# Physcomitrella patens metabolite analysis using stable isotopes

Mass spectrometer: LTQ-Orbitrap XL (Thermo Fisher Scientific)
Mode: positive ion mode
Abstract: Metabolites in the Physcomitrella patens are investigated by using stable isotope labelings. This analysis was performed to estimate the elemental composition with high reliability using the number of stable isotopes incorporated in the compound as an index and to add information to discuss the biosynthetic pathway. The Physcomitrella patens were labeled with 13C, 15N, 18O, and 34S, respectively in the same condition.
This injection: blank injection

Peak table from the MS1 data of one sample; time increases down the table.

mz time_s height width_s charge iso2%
746.505 2792 7.4e3 33 - -
422.239 2792 6.3e3 199 - -
339.339 2792 6.0e3 33 - -
338.329 2792 6.0e3 33 - -
492.353 2792 5.9e3 36 - -
420.296 2792 5.0e3 21 - -
291.166 2792 5.0e3 65 - -
523.331 2792 4.8e3 45 - -
504.281 2792 4.3e3 19 - -
514.374 2792 4.1e3 33 - -
462.306 2795 2.1e4 43 - -
382.441 2795 1.9e4 12 - -
474.343 2795 7.1e3 542 - -
476.358 2795 5.9e3 298 - -
386.290 2795 5.8e3 12 - -
299.258 2795 5.5e3 14 - -
598.380 2795 5.1e3 45 - -
592.333 2795 4.8e3 89 - -
670.401 2795 4.1e3 12 - -
576.375 2797 2.8e4 14 - -
666.434 2797 2.5e4 17 1 -
249.185 2797 8.4e3 10 - -
298.274 2797 6.0e3 12 - -
660.505 2797 5.8e3 14 - -
400.306 2797 5.0e3 79 - -
604.370 2797 4.2e3 29 - -
372.311 2797 4.0e3 21 - -
418.317 2799 2.0e4 17 - -
568.297 2799 1.2e4 31 - -
444.332 2799 1.2e4 19 - -
489.390 2799 7.3e3 10 - -
448.382 2799 5.3e3 94 - -
710.433 2799 4.6e3 10 - -
558.401 2799 4.4e3 19 - -
463.375 2802 1.1e4 10 - -
271.151 2802 7.0e3 17 - -
286.238 2802 6.1e3 10 - -
350.217 2802 5.9e3 86 - -
507.336 2802 5.2e3 10 - -
301.216 2804 1.7e4 14 - -
477.354 2804 1.7e4 12 - -
586.395 2804 3.8e3 19 - -
402.322 2806 1.6e4 31 - -
384.311 2806 1.0e4 14 - -
273.221 2806 9.8e3 17 - -
435.347 2806 7.8e3 33 - -
650.411 2806 6.1e3 434 - -
406.335 2806 5.5e3 46 - -
472.327 2806 4.4e3 14 - -
550.395 2806 3.9e3 19 - -
468.332 2809 3.3e4 21 1 -
544.385 2809 6.4e3 55 - -
622.344 2809 5.2e3 38 - -
574.359 2809 5.0e3 45 - -
646.380 2809 5.0e3 19 - -
404.301 2809 4.4e3 19 - -
378.212 2809 4.3e3 19 - -
405.264 2811 6.0e3 10 - -
522.364 2811 5.5e3 131 - -
444.309 2814 3.0e4 12 - -
503.406 2814 2.1e4 12 - -
458.348 2814 1.9e4 14 - -
198.162 2814 6.8e3 46 - -
472.436 2814 6.0e3 101 - -
452.249 2814 4.8e3 21 - -
718.510 2814 4.2e3 31 - -
344.270 2816 9.8e3 482 - -
494.405 2816 7.6e3 41 - -
548.416 2816 6.2e3 74 - -
422.348 2816 5.8e3 81 - -
486.416 2816 5.5e3 43 - -
650.499 2816 4.7e3 21 - -
503.108 2816 4.6e3 26 - -
401.290 2818 1.9e4 14 - -
446.348 2818 1.6e4 17 - -
450.306 2818 1.4e4 1163 - -
606.422 2818 6.9e3 81 - -
348.202 2818 5.1e3 43 - -
624.359 2818 5.0e3 129 - -
690.479 2818 4.7e3 22 - -
508.348 2821 1.5e4 24 - -
522.437 2821 6.0e3 31 - -
622.417 2821 4.3e3 31 - -
728.589 2823 7.5e3 79 - -
665.394 2823 6.5e3 14 - -
672.505 2823 5.7e3 38 - -
648.432 2823 4.8e3 46 - -
644.207 2823 4.1e3 17 - -
303.232 2825 2.6e4 15 - -
386.152 2825 1.3e4 12 - -
546.437 2825 8.3e3 149 - -
341.094 2828 1.7e4 12 - -
508.312 2828 1.4e4 173 - -
487.411 2828 7.7e3 39 - -
602.390 2828 5.6e3 54 - -
586.344 2828 4.9e3 36 - -
442.353 2830 5.5e3 26 - -
678.442 2830 5.1e3 15 - -
443.421 2830 4.7e3 17 - -
472.400 2830 4.3e3 22 - -
481.374 2833 1.8e4 22 - -
504.390 2833 9.7e3 129 - -
546.328 2833 5.8e3 85 - -
502.301 2833 4.4e3 15 - -
430.335 2833 4.1e3 17 - -
548.343 2835 2.7e4 15 - -
526.432 2835 2.3e4 32 1 -
703.519 2835 1.2e4 42 - -
574.468 2835 1.1e4 119 - -
198.164 2835 8.0e3 22 - -
676.464 2835 7.1e3 95 - -
602.463 2835 6.6e3 44 - -
325.256 2835 6.5e3 508 - -
429.089 2835 5.4e3 27 - -
522.291 2835 4.7e3 27 - -
312.326 2838 1.1e4 92 - -
510.328 2838 5.0e3 29 - -
414.322 2838 4.8e3 20 - -
674.484 2840 2.1e4 49 1 -
500.431 2840 6.8e3 59 - -
572.416 2840 6.7e3 121 - -
644.437 2840 5.8e3 22 - -
390.340 2840 5.8e3 63 - -
702.515 2843 2.8e4 47 - -
550.280 2843 2.4e4 10 - -
463.374 2843 1.7e4 10 - -
343.332 2843 1.0e4 10 - -
361.306 2843 9.1e3 12 - -
382.223 2845 1.9e4 15 - -
732.225 2845 8.9e3 181 - -
676.427 2845 8.2e3 140 - -
568.530 2845 6.8e3 39 - -
139.988 2845 6.7e3 61 - -
464.359 2845 6.3e3 189 - -
372.347 2845 6.1e3 15 - -
654.406 2845 6.0e3 227 - -
508.276 2845 5.3e3 20 - -
478.265 2845 5.0e3 20 - -
188.628 2848 8.3e3 77 - -
502.338 2848 7.5e3 181 - -
655.552 2848 6.5e3 75 - -
558.400 2848 6.4e3 25 - -
378.212 2848 6.4e3 35 - -
521.352 2848 6.3e3 39 - -
558.437 2848 6.1e3 68 - -
495.330 2848 6.0e3 37 - -
638.411 2848 5.6e3 49 - -
698.593 2848 5.2e3 20 - -
337.165 2848 4.7e3 10 - -
492.353 2848 4.6e3 52 - -
528.302 2848 4.1e3 49 - -
446.311 2850 2.6e4 17 - -
330.264 2850 1.6e4 15 - -
484.327 2850 1.0e4 44 - -
810.558 2850 9.6e3 12 - -
448.254 2850 7.9e3 186 - -
388.212 2850 7.7e3 10 - -
188.621 2850 7.5e3 180 - -
311.277 2850 6.5e3 306 - -
188.612 2850 5.7e3 183 - -
366.249 2850 5.5e3 34 - -
188.611 2850 5.2e3 148 - -
350.217 2850 5.2e3 69 - -
448.382 2850 5.1e3 32 - -
338.349 2853 2.5e4 17 - -
636.359 2853 2.4e4 12 - -
338.333 2853 2.0e4 22 - -
402.322 2853 2.0e4 20 1 -
904.693 2853 1.6e4 63 1 -
406.325 2853 1.2e4 194 - -
198.166 2853 9.3e3 15 - -
388.315 2853 7.8e3 161 - -
562.432 2853 7.7e3 82 - -
480.354 2853 7.5e3 175 - -
188.615 2853 6.7e3 175 - -
188.643 2853 6.0e3 128 - -
225.061 2853 5.8e3 52 - -
700.536 2853 5.0e3 25 - -
506.369 2853 4.7e3 25 - -
519.193 2855 7.1e3 261 - -
622.343 2855 6.4e3 40 - -
662.484 2855 6.1e3 42 - -
338.358 2855 6.1e3 49 - -
431.384 2855 5.6e3 111 - -
694.438 2855 5.5e3 27 - -
1102.338 2855 5.1e3 27 - -
474.270 2855 4.3e3 34 - -
429.336 2858 1.4e4 62 - -
382.244 2858 6.0e3 30 - -
518.296 2858 5.9e3 30 - -
1000.287 2858 4.9e3 22 - -
490.374 2860 2.9e4 42 - -
537.347 2860 7.8e3 51 - -
591.394 2860 7.7e3 15 - -
560.343 2860 7.2e3 625 - -
496.291 2860 5.9e3 15 - -
598.380 2860 5.8e3 62 - -
408.329 2860 5.6e3 92 - -
510.328 2860 5.6e3 17 - -
422.348 2860 5.5e3 39 - -
